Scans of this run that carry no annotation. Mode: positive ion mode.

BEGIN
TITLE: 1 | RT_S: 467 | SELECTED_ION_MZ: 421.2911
| Peak m/z | rel. int. |
| --- | --- |
| 421.2951 | 1.000 |
| 419.2732 | 0.043 |
| 361.3326 | 0.037 |
| 419.3188 | 0.026 |
| 405.3453 | 0.022 |
| 419.3606 | 0.020 |
| 405.3002 | 0.018 |
| 176.1188 | 0.017 |
| 419.4017 | 0.016 |
| 137.1311 | 0.015 |
| 195.0677 | 0.015 |
| 195.1184 | 0.015 |
| 179.0736 | 0.014 |
| 229.1923 | 0.013 |
| 173.1181 | 0.013 |
| 281.2407 | 0.013 |
| 342.3184 | 0.013 |
| 265.1787 | 0.012 |
| 217.1879 | 0.012 |
| 265.2432 | 0.012 |
| 149.0245 | 0.011 |
| 193.0775 | 0.011 |
END

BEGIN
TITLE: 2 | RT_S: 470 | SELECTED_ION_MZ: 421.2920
| Peak m/z | rel. int. |
| --- | --- |
| 421.2883 | 1.000 |
| 419.3177 | 0.115 |
| 89.0585 | 0.093 |
| 123.1194 | 0.071 |
| 163.0726 | 0.068 |
| 399.1846 | 0.068 |
| 233.0737 | 0.065 |
| 381.2974 | 0.064 |
| 333.2428 | 0.063 |
| 179.0727 | 0.059 |
| 357.1931 | 0.059 |
| 159.0939 | 0.057 |
| 283.2139 | 0.057 |
| 183.0944 | 0.056 |
| 86.1007 | 0.053 |
| 237.0542 | 0.053 |
| 321.2369 | 0.051 |
| 364.1978 | 0.050 |
| 419.2799 | 0.050 |
| 220.1945 | 0.048 |
| 313.3142 | 0.047 |
| 383.3303 | 0.046 |
END

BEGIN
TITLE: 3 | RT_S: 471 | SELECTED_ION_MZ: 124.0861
| Peak m/z | rel. int. |
| --- | --- |
| 124.0870 | 1.000 |
| 123.1000 | 0.130 |
| 124.1186 | 0.055 |
| 124.2210 | 0.038 |
END

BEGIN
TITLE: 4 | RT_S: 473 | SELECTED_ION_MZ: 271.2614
| Peak m/z | rel. int. |
| --- | --- |
| 271.2654 | 1.000 |
| 103.0754 | 0.277 |
| 117.0882 | 0.116 |
| 212.2119 | 0.115 |
| 236.2179 | 0.104 |
| 253.1918 | 0.098 |
| 145.1241 | 0.096 |
| 239.2372 | 0.067 |
| 253.2412 | 0.059 |
| 251.2389 | 0.054 |
| 167.1043 | 0.033 |
END

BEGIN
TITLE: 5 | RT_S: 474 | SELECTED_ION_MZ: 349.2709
| Peak m/z | rel. int. |
| --- | --- |
| 349.2687 | 1.000 |
| 309.2799 | 0.095 |
| 293.1386 | 0.079 |
| 248.2097 | 0.053 |
| 347.1959 | 0.049 |
| 133.0983 | 0.047 |
| 235.1932 | 0.047 |
| 227.1948 | 0.039 |
END

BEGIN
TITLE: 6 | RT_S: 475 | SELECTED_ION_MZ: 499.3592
| Peak m/z | rel. int. |
| --- | --- |
| 499.3618 | 1.000 |
| 381.2815 | 0.151 |
| 497.3636 | 0.139 |
| 419.3808 | 0.085 |
| 382.2777 | 0.062 |
| 422.4109 | 0.051 |
| 311.2652 | 0.050 |
| 423.3040 | 0.049 |
| 97.0641 | 0.045 |
| 139.0782 | 0.045 |
| 424.2868 | 0.039 |
| 203.1290 | 0.037 |
| 203.1816 | 0.036 |
| 439.3113 | 0.035 |
| 183.1061 | 0.033 |
| 207.1091 | 0.032 |
| 277.1520 | 0.031 |
| 241.1038 | 0.030 |
| 172.0123 | 0.030 |
| 245.1447 | 0.029 |
| 481.5042 | 0.029 |
| 161.0980 | 0.026 |
END

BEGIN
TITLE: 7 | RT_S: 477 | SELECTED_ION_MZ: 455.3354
| Peak m/z | rel. int. |
| --- | --- |
| 455.3376 | 1.000 |
| 115.1115 | 0.225 |
| 81.0302 | 0.180 |
| 453.3810 | 0.112 |
| 257.1555 | 0.102 |
| 395.3708 | 0.099 |
| 132.0996 | 0.092 |
| 395.3414 | 0.090 |
| 97.0637 | 0.089 |
| 197.1536 | 0.089 |
| 423.3244 | 0.086 |
| 95.0867 | 0.077 |
| 137.1374 | 0.073 |
| 262.1465 | 0.073 |
| 271.1168 | 0.072 |
| 354.2658 | 0.072 |
| 241.1893 | 0.069 |
| 396.3479 | 0.069 |
| 203.1822 | 0.068 |
| 231.1801 | 0.068 |
| 257.1848 | 0.065 |
| 303.1856 | 0.065 |
END

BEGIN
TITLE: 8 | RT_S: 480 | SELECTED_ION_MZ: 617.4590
| Peak m/z | rel. int. |
| --- | --- |
| 617.4571 | 1.000 |
| 615.4196 | 0.285 |
| 317.1683 | 0.274 |
| 197.0811 | 0.163 |
| 331.1557 | 0.117 |
| 201.0876 | 0.116 |
| 204.1239 | 0.110 |
| 85.0660 | 0.108 |
| 415.3560 | 0.105 |
| 275.2691 | 0.104 |
| 277.1843 | 0.104 |
| 291.1937 | 0.104 |
| 429.3657 | 0.102 |
| 137.0976 | 0.101 |
| 261.1451 | 0.101 |
| 279.1671 | 0.101 |
| 205.2060 | 0.099 |
| 291.1530 | 0.099 |
| 217.0309 | 0.098 |
| 133.0866 | 0.093 |
| 175.0675 | 0.093 |
| 289.1782 | 0.093 |
END

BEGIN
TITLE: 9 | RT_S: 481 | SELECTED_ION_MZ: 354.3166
| Peak m/z | rel. int. |
| --- | --- |
| 331.2971 | 1.000 |
| 332.3036 | 0.468 |
| 307.2560 | 0.340 |
| 118.0686 | 0.332 |
| 137.1351 | 0.311 |
| 97.0642 | 0.306 |
| 349.3189 | 0.306 |
| 181.1895 | 0.302 |
| 175.1427 | 0.255 |
| 181.0826 | 0.255 |
| 139.1076 | 0.247 |
| 312.3317 | 0.243 |
| 169.0449 | 0.230 |
| 230.1370 | 0.204 |
| 252.2407 | 0.204 |
| 350.3055 | 0.204 |
| 113.0933 | 0.200 |
| 113.0767 | 0.196 |
| 313.2825 | 0.183 |
| 291.2668 | 0.166 |
| 237.0369 | 0.162 |
| 247.1241 | 0.162 |
END

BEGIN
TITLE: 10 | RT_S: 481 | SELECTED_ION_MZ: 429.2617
| Peak m/z | rel. int. |
| --- | --- |
| 429.2642 | 1.000 |
| 413.3398 | 0.597 |
| 275.2763 | 0.568 |
| 427.2986 | 0.491 |
| 173.1177 | 0.442 |
| 177.1630 | 0.386 |
| 411.3252 | 0.361 |
| 427.3486 | 0.288 |
| 95.0888 | 0.239 |
| 157.1034 | 0.235 |
| 203.1811 | 0.218 |
| 387.2558 | 0.211 |
| 331.2777 | 0.200 |
| 297.1187 | 0.197 |
| 238.0552 | 0.182 |
| 352.2867 | 0.182 |
| 354.3289 | 0.179 |
| 308.0732 | 0.172 |
| 353.2452 | 0.172 |
| 163.1454 | 0.168 |
| 373.2418 | 0.161 |
| 298.2366 | 0.158 |
END

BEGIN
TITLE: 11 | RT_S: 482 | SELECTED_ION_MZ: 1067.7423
| Peak m/z | rel. int. |
| --- | --- |
| 1067.7399 | 1.000 |
| 1065.7649 | 0.068 |
| 1063.8271 | 0.062 |
| 310.2123 | 0.059 |
| 276.1823 | 0.054 |
| 250.2731 | 0.053 |
| 637.3762 | 0.053 |
| 281.1785 | 0.046 |
| 623.3337 | 0.046 |
| 397.2600 | 0.043 |
| 141.0902 | 0.040 |
| 193.1291 | 0.038 |
| 859.5580 | 0.038 |
| 405.2055 | 0.036 |
| 454.1409 | 0.035 |
| 523.3647 | 0.035 |
| 782.5657 | 0.035 |
| 454.3510 | 0.035 |
| 484.2790 | 0.035 |
| 806.5151 | 0.034 |
| 323.2184 | 0.033 |
| 590.3697 | 0.033 |
END

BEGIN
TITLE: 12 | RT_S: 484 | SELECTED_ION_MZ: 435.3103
| Peak m/z | rel. int. |
| --- | --- |
| 435.3108 | 1.000 |
| 419.3757 | 0.212 |
| 433.3471 | 0.188 |
| 155.0125 | 0.126 |
| 191.1778 | 0.105 |
| 376.2123 | 0.099 |
| 417.3305 | 0.097 |
| 217.1945 | 0.083 |
| 195.1182 | 0.080 |
| 160.1191 | 0.070 |
| 126.1356 | 0.068 |
| 303.1582 | 0.068 |
| 252.1307 | 0.056 |
| 209.1522 | 0.055 |
| 376.3487 | 0.055 |
| 433.2242 | 0.055 |
| 415.2255 | 0.047 |
| 307.1523 | 0.046 |
END

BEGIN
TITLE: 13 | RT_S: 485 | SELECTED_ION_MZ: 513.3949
| Peak m/z | rel. int. |
| --- | --- |
| 513.3968 | 1.000 |
| 191.1789 | 0.824 |
| 203.1778 | 0.756 |
| 263.2039 | 0.510 |
| 453.3689 | 0.389 |
| 204.1805 | 0.314 |
| 273.1670 | 0.280 |
| 496.3677 | 0.263 |
| 173.1342 | 0.239 |
| 329.2541 | 0.237 |
| 213.1089 | 0.232 |
| 179.0706 | 0.217 |
| 267.1512 | 0.217 |
| 217.1474 | 0.215 |
| 455.3801 | 0.179 |
| 193.1604 | 0.176 |
| 297.2411 | 0.174 |
| 311.2474 | 0.174 |
| 117.0956 | 0.167 |
| 175.1336 | 0.162 |
| 164.1142 | 0.159 |
| 101.0533 | 0.157 |
END

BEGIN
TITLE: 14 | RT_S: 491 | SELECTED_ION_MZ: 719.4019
| Peak m/z | rel. int. |
| --- | --- |
| 719.3984 | 1.000 |
| 599.4458 | 0.168 |
| 717.4892 | 0.083 |
| 717.5117 | 0.078 |
| 600.4574 | 0.058 |
| 193.1347 | 0.057 |
| 265.1025 | 0.049 |
| 95.0853 | 0.048 |
| 239.0878 | 0.042 |
| 265.1907 | 0.036 |
| 327.1389 | 0.036 |
| 337.1110 | 0.035 |
| 717.5982 | 0.035 |
| 616.4544 | 0.034 |
| 175.1360 | 0.033 |
| 253.0748 | 0.032 |
| 716.4951 | 0.031 |
| 378.2607 | 0.031 |
| 127.1131 | 0.030 |
| 240.0900 | 0.030 |
| 112.0415 | 0.029 |
| 163.1400 | 0.029 |
END

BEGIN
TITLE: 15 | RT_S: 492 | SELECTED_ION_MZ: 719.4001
| Peak m/z | rel. int. |
| --- | --- |
| 719.3951 | 1.000 |
| 717.5001 | 0.113 |
| 599.4469 | 0.096 |
| 600.4454 | 0.076 |
| 175.1331 | 0.057 |
| 207.1050 | 0.051 |
| 227.1312 | 0.049 |
| 118.0907 | 0.037 |
| 177.1168 | 0.034 |
| 717.5514 | 0.033 |
| 81.0303 | 0.031 |
| 639.4196 | 0.031 |
| 618.4586 | 0.030 |
| 351.2118 | 0.029 |
| 337.1039 | 0.028 |
| 305.1531 | 0.028 |
| 259.1731 | 0.027 |
| 159.1254 | 0.027 |
| 231.1419 | 0.025 |
| 384.2251 | 0.025 |
| 617.3293 | 0.025 |
| 698.4957 | 0.024 |
END

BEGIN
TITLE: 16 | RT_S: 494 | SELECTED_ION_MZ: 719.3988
| Peak m/z | rel. int. |
| --- | --- |
| 719.3959 | 1.000 |
| 599.4406 | 0.165 |
| 717.5046 | 0.082 |
| 209.1163 | 0.041 |
| 188.0066 | 0.034 |
| 684.3721 | 0.034 |
| 107.0864 | 0.032 |
| 293.0916 | 0.032 |
| 337.0988 | 0.032 |
| 421.1019 | 0.031 |
| 433.2220 | 0.031 |
| 243.1237 | 0.031 |
| 179.1025 | 0.029 |
| 275.1285 | 0.029 |
| 183.2119 | 0.028 |
| 252.0944 | 0.028 |
| 600.4484 | 0.028 |
| 259.1623 | 0.027 |
| 87.0422 | 0.025 |
| 239.0832 | 0.025 |
| 675.4734 | 0.025 |
| 121.0761 | 0.025 |
END

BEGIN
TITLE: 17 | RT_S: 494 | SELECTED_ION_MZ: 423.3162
| Peak m/z | rel. int. |
| --- | --- |
| 423.3136 | 1.000 |
| 149.0599 | 0.157 |
| 405.3376 | 0.102 |
| 111.1144 | 0.099 |
| 177.0096 | 0.083 |
| 225.1633 | 0.077 |
| 109.0598 | 0.076 |
| 95.0857 | 0.071 |
| 297.2498 | 0.070 |
| 193.1205 | 0.068 |
| 377.3875 | 0.064 |
| 195.1141 | 0.063 |
| 377.2143 | 0.063 |
| 215.1723 | 0.057 |
| 379.2109 | 0.055 |
| 407.3710 | 0.053 |
| 245.2371 | 0.052 |
| 421.3364 | 0.051 |
| 207.1897 | 0.050 |
| 421.2510 | 0.050 |
| 378.2253 | 0.049 |
| 165.0881 | 0.046 |
END

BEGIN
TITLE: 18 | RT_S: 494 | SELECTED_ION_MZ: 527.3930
| Peak m/z | rel. int. |
| --- | --- |
| 527.3896 | 1.000 |
| 228.1323 | 0.088 |
| 525.3923 | 0.055 |
| 141.0875 | 0.046 |
| 301.2521 | 0.045 |
| 267.2704 | 0.044 |
| 235.1616 | 0.042 |
| 265.2706 | 0.042 |
| 314.2403 | 0.042 |
| 281.1439 | 0.040 |
| 181.0774 | 0.038 |
| 433.3106 | 0.038 |
| 189.1634 | 0.037 |
| 303.2859 | 0.035 |
| 322.1614 | 0.035 |
| 297.2119 | 0.034 |
| 493.3598 | 0.034 |
| 525.2564 | 0.034 |
| 317.2427 | 0.032 |
| 507.4058 | 0.032 |
| 269.1687 | 0.031 |
| 312.2231 | 0.031 |
END

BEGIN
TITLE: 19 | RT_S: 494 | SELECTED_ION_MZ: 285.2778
| Peak m/z | rel. int. |
| --- | --- |
| 285.2806 | 1.000 |
| 109.1039 | 0.181 |
| 269.1446 | 0.159 |
| 251.2015 | 0.156 |
| 183.1002 | 0.142 |
| 229.0585 | 0.131 |
| 281.8951 | 0.112 |
| 244.2378 | 0.107 |
END

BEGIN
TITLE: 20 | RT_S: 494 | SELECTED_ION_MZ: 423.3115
| Peak m/z | rel. int. |
| --- | --- |
| 423.3152 | 1.000 |
| 255.2336 | 0.183 |
| 256.2309 | 0.111 |
| 234.1224 | 0.093 |
| 407.3793 | 0.079 |
| 421.3342 | 0.076 |
| 110.1067 | 0.071 |
| 388.2181 | 0.070 |
| 231.2115 | 0.066 |
| 163.1467 | 0.064 |
| 137.0838 | 0.063 |
| 91.0554 | 0.062 |
| 175.1463 | 0.060 |
| 161.1289 | 0.058 |
| 289.2568 | 0.055 |
| 223.8371 | 0.053 |
| 223.0937 | 0.052 |
| 243.0808 | 0.052 |
| 362.2738 | 0.050 |
| 159.1158 | 0.049 |
| 207.1687 | 0.049 |
| 279.1883 | 0.048 |
END

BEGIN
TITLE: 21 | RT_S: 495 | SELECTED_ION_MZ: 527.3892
| Peak m/z | rel. int. |
| --- | --- |
| 527.3889 | 1.000 |
| 524.8625 | 0.099 |
| 512.4293 | 0.064 |
| 213.1442 | 0.062 |
| 174.1646 | 0.060 |
| 173.1558 | 0.057 |
| 510.3721 | 0.056 |
| 525.3648 | 0.056 |
| 524.3542 | 0.054 |
| 492.4195 | 0.053 |
| 490.3535 | 0.052 |
| 509.3865 | 0.052 |
| 193.1583 | 0.052 |
| 107.0835 | 0.051 |
| 120.0946 | 0.050 |
| 237.1452 | 0.050 |
| 229.2321 | 0.049 |
| 178.1180 | 0.047 |
| 312.2228 | 0.047 |
| 199.1421 | 0.046 |
| 311.2582 | 0.046 |
| 273.2645 | 0.045 |
END

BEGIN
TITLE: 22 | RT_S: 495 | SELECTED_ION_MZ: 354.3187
| Peak m/z | rel. int. |
| --- | --- |
| 354.3163 | 1.000 |
| 332.2996 | 0.510 |
| 331.2961 | 0.490 |
| 349.3153 | 0.310 |
| 279.1501 | 0.249 |
| 113.0807 | 0.229 |
| 331.3239 | 0.229 |
| 151.1083 | 0.220 |
| 107.0814 | 0.216 |
| 145.0709 | 0.216 |
| 256.2267 | 0.216 |
| 175.1068 | 0.212 |
| 327.2990 | 0.196 |
| 131.0905 | 0.188 |
| 191.1028 | 0.188 |
| 95.0854 | 0.180 |
| 229.1951 | 0.180 |
| 307.2705 | 0.151 |
| 219.2077 | 0.147 |
| 309.2734 | 0.135 |
| 221.1101 | 0.082 |
| 335.3322 | 0.053 |
END

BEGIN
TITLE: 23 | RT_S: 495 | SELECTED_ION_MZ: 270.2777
| Peak m/z | rel. int. |
| --- | --- |
| 270.2765 | 1.000 |
| 181.0824 | 0.101 |
| 213.1650 | 0.092 |
| 98.0952 | 0.078 |
| 155.1043 | 0.077 |
| 226.2143 | 0.069 |
| 253.1257 | 0.062 |
| 173.0818 | 0.054 |
| 268.2604 | 0.050 |
| 235.2031 | 0.049 |
| 223.0286 | 0.034 |
END

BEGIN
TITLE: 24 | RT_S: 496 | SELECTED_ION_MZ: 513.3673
| Peak m/z | rel. int. |
| --- | --- |
| 173.1530 | 1.000 |
| 117.0909 | 0.705 |
| 175.1338 | 0.484 |
| 115.1102 | 0.469 |
| 231.1964 | 0.350 |
| 81.0290 | 0.203 |
| 185.1326 | 0.156 |
| 233.1761 | 0.155 |
| 429.2755 | 0.152 |
| 289.2430 | 0.146 |
| 176.1412 | 0.139 |
| 234.1708 | 0.119 |
| 513.3667 | 0.103 |
| 210.1267 | 0.092 |
| 174.1510 | 0.091 |
| 118.0902 | 0.083 |
| 243.1829 | 0.081 |
| 214.1511 | 0.080 |
| 291.2207 | 0.080 |
| 101.0966 | 0.076 |
| 503.3450 | 0.076 |
| 209.1127 | 0.074 |
END

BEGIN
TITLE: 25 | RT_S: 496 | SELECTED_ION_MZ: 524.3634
| Peak m/z | rel. int. |
| --- | --- |
| 524.3584 | 1.000 |
| 231.1973 | 0.438 |
| 521.4048 | 0.234 |
| 173.1563 | 0.213 |
| 273.1690 | 0.208 |
| 512.6833 | 0.177 |
| 522.5994 | 0.177 |
| 121.1073 | 0.175 |
| 522.4312 | 0.172 |
| 115.1131 | 0.167 |
| 184.0760 | 0.167 |
| 389.2566 | 0.160 |
| 201.1734 | 0.155 |
| 81.0318 | 0.153 |
| 207.1022 | 0.148 |
| 139.0723 | 0.146 |
| 313.2032 | 0.146 |
| 506.3521 | 0.146 |
| 522.3853 | 0.144 |
| 116.1144 | 0.139 |
| 298.1699 | 0.139 |
| 325.1208 | 0.129 |
END

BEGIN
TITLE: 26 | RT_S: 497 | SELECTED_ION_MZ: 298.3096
| Peak m/z | rel. int. |
| --- | --- |
| 298.3065 | 1.000 |
| 257.2437 | 0.551 |
| 109.0963 | 0.089 |
| 111.0792 | 0.089 |
| 247.2308 | 0.070 |
| 229.2197 | 0.065 |
| 230.1971 | 0.061 |
| 135.1169 | 0.060 |
| 240.1149 | 0.055 |
| 240.2469 | 0.055 |
| 105.9174 | 0.042 |
END

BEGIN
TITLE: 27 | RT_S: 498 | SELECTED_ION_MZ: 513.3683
| Peak m/z | rel. int. |
| --- | --- |
| 173.1530 | 1.000 |
| 115.1107 | 0.712 |
| 117.0908 | 0.538 |
| 81.0306 | 0.279 |
| 231.1962 | 0.227 |
| 174.1553 | 0.171 |
| 371.2360 | 0.160 |
| 233.1788 | 0.153 |
| 387.2726 | 0.146 |
| 307.2434 | 0.128 |
| 369.2551 | 0.122 |
| 430.2891 | 0.115 |
| 175.1360 | 0.112 |
| 503.3502 | 0.110 |
| 349.2549 | 0.102 |
| 214.1516 | 0.092 |
| 249.2024 | 0.091 |
| 289.2297 | 0.087 |
| 427.2973 | 0.084 |
| 291.2250 | 0.077 |
| 428.3192 | 0.076 |
| 232.1941 | 0.074 |
END

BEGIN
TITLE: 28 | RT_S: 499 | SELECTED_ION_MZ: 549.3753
| Peak m/z | rel. int. |
| --- | --- |
| 549.3729 | 1.000 |
| 239.1259 | 0.257 |
| 547.3849 | 0.095 |
| 298.3492 | 0.065 |
| 254.1367 | 0.061 |
| 311.2572 | 0.058 |
| 295.1566 | 0.041 |
| 185.1526 | 0.037 |
| 313.2816 | 0.035 |
| 185.1171 | 0.032 |
| 281.2629 | 0.031 |
| 128.0672 | 0.030 |
| 375.1938 | 0.029 |
| 191.1088 | 0.029 |
| 253.2461 | 0.029 |
| 240.1252 | 0.026 |
| 194.0809 | 0.025 |
| 195.1058 | 0.024 |
| 187.1226 | 0.023 |
| 93.0631 | 0.022 |
| 177.1305 | 0.022 |
| 511.3264 | 0.022 |
END

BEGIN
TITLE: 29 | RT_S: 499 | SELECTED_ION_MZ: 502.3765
| Peak m/z | rel. int. |
| --- | --- |
| 115.1091 | 1.000 |
| 175.1295 | 0.770 |
| 117.0884 | 0.623 |
| 173.1490 | 0.622 |
| 233.1743 | 0.456 |
| 291.2226 | 0.325 |
| 176.1385 | 0.214 |
| 331.2423 | 0.151 |
| 267.1559 | 0.150 |
| 349.2687 | 0.138 |
| 97.1017 | 0.129 |
| 87.0472 | 0.127 |
| 293.2122 | 0.126 |
| 407.3111 | 0.116 |
| 118.0887 | 0.111 |
| 234.1804 | 0.108 |
| 243.1703 | 0.100 |
| 445.3445 | 0.092 |
| 251.1865 | 0.085 |
| 323.2670 | 0.085 |
| 99.0817 | 0.084 |
| 349.2458 | 0.084 |
END

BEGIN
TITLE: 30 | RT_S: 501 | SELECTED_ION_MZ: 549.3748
| Peak m/z | rel. int. |
| --- | --- |
| 547.3855 | 1.000 |
| 115.0719 | 0.780 |
| 267.2737 | 0.602 |
| 171.1092 | 0.577 |
| 488.4113 | 0.577 |
| 251.1246 | 0.553 |
| 285.2904 | 0.529 |
| 268.1706 | 0.512 |
| 307.2316 | 0.512 |
| 374.3082 | 0.512 |
| 283.1559 | 0.504 |
| 141.0561 | 0.471 |
| 372.2513 | 0.455 |
| 109.1017 | 0.447 |
| 298.3466 | 0.439 |
| 193.0087 | 0.431 |
| 283.2193 | 0.431 |
| 111.0778 | 0.423 |
| 163.1446 | 0.423 |
| 233.1135 | 0.423 |
| 293.2107 | 0.423 |
| 157.1216 | 0.415 |
END

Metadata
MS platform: maXis
Study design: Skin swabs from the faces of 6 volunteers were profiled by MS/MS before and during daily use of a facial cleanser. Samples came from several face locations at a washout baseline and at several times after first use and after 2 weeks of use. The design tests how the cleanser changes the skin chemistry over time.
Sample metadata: run type: blank
Study: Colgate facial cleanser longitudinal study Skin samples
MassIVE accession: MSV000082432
